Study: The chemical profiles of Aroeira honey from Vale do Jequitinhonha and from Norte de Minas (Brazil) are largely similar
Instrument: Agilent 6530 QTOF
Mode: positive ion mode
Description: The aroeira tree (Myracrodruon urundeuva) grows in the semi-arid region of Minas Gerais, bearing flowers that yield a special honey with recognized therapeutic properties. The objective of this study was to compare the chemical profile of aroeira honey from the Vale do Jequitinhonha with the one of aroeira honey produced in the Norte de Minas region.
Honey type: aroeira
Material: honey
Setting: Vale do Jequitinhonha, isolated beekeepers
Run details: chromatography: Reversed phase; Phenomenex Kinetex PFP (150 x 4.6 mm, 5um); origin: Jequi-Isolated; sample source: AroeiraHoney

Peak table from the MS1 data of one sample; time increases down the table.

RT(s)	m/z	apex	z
422	202.097	1.3e3	-
423	167.033	1.5e3	-
423	231.081	1.3e3	-
423	185.111	1.1e3	-
424	395.180	2.2e3	1
424	252.127	1.5e3	-
425	260.092	2.6e3	-
425	170.996	1.5e3	-
425	118.064	1.3e3	-
425	231.085	1.2e3	-
426	289.154	4.6e3	-
426	136.074	1.9e3	-
426	290.155	1.6e3	-
426	367.148	1.1e3	-
426	329.142	2.1e3	-
426	138.964	1.5e3	-
427	132.081	4.7e3	-
427	118.919	4.2e3	-
427	243.119	2.5e3	-
427	203.083	1.4e3	-
427	261.126	1.3e3	-
428	107.049	3.5e3	-
428	189.103	1.7e3	-
429	309.094	2.5e3	-
429	512.373	1.8e3	-
429	103.054	5.2e3	-
429	276.123	2.9e3	-
429	137.059	1.2e3	-
430	349.139	4.5e3	1
430	122.969	1.4e3	-
430	279.162	1.3e3	-
430	360.106	1.2e3	-
431	273.094	1.9e3	-
432	345.107	1.7e3	-
432	315.156	1.6e3	-
432	122.054	1.2e3	-
432	284.092	1.8e3	-
432	176.069	1.5e3	-
432	139.039	1.2e3	-
433	339.104	2.8e3	-
433	113.963	2.4e3	-
433	292.116	1.6e3	-
433	285.153	2.8e3	-
433	129.101	1.2e3	-
433	268.146	1.2e3	-
434	144.079	1.4e3	-
435	241.942	2.6e3	-
435	289.095	2.2e3	-
435	123.117	2.0e3	-
435	169.122	1.9e3	-
435	194.117	1.7e3	-
435	116.931	1.6e3	-
435	125.023	1.3e3	-
435	311.128	1.3e3	-
435	211.150	1.2e3	-
435	109.101	1.2e3	-
435	309.058	3.4e3	1
435	285.150	2.0e3	-
435	151.111	1.7e3	-
435	292.119	1.4e3	-
435	266.188	1.2e3	-
436	134.057	1.3e3	-
436	133.052	4.3e3	-
436	166.086	3.0e3	-
436	265.025	1.5e3	-
437	175.086	4.7e3	-
437	132.044	3.0e3	-
437	180.087	2.1e3	-
437	215.117	1.6e3	-
437	198.093	1.4e3	-
437	233.132	1.2e3	-
437	377.171	1.9e3	-
437	222.073	1.9e3	-
438	395.181	5.2e3	1
438	202.144	1.4e3	-
438	186.148	5.2e3	-
438	156.137	2.6e3	-
438	417.163	1.9e3	-
438	192.102	1.8e3	-
438	492.146	1.3e3	-
438	105.032	1.2e3	-
439	200.092	3.9e3	-
439	117.057	3.2e3	-
439	285.154	1.7e3	-
439	365.128	1.3e3	-
439	292.117	1.6e3	-
439	244.163	1.4e3	-
440	167.049	3.2e3	-
440	101.038	3.1e3	-
440	109.045	3.0e3	-
440	111.060	2.8e3	-
440	123.060	2.0e3	-
440	122.048	1.6e3	-
440	208.133	1.6e3	-
440	124.075	2.9e3	-
440	311.133	1.2e3	-
441	224.139	2.4e3	-
441	389.178	1.9e3	-
441	279.100	1.2e3	-
441	215.081	1.2e3	-
